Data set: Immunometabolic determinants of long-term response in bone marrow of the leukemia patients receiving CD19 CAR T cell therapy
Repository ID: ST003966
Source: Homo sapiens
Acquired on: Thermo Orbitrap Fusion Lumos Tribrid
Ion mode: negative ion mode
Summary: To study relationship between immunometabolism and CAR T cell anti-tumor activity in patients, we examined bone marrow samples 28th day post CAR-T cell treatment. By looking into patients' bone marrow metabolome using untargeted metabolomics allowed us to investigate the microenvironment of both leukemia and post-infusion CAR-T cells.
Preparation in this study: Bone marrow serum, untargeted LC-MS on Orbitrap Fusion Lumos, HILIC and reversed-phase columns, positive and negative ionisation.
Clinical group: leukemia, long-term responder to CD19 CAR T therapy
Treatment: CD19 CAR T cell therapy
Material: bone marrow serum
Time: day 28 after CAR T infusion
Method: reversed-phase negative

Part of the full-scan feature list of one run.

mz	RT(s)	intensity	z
424.9871	771	9.8e5	-
567.0085	771	9.2e5	-
484.9874	771	9.1e5	-
482.9899	771	8.8e5	-
486.9836	771	8.0e5	-
448.9868	771	8.0e5	-
571.0225	771	7.8e5	-
489.0181	771	7.8e5	-
521.0248	771	6.1e5	-
741.0395	771	6.0e5	-
536.9997	771	5.9e5	-
190.9936	771	5.3e5	-
231.9317	771	5.2e5	-
552.9931	771	4.9e5	-
751.0447	771	4.9e5	-
206.9884	771	4.8e5	-
721.0317	771	4.8e5	-
236.9793	771	4.4e5	-
610.9969	771	4.4e5	-
128.9968	771	4.1e5	-
173.0031	771	3.7e5	-
392.9804	771	7.5e5	-
701.0222	771	6.5e5	-
551.0155	771	6.1e5	-
759.0294	771	6.0e5	-
691.0428	771	5.9e5	-
748.5292	771	4.8e5	-
738.5091	771	4.4e5	-
556.9870	771	4.0e5	-
593.0065	772	9.6e5	-
667.0229	772	9.0e5	-
539.0158	772	8.9e5	-
547.0027	772	8.7e5	-
528.9933	772	8.5e5	-
649.0322	772	8.1e5	-
599.0159	772	6.6e5	-
681.0384	772	6.3e5	-
589.0129	772	6.3e5	-
605.0270	772	6.1e5	-
631.0416	772	6.0e5	-
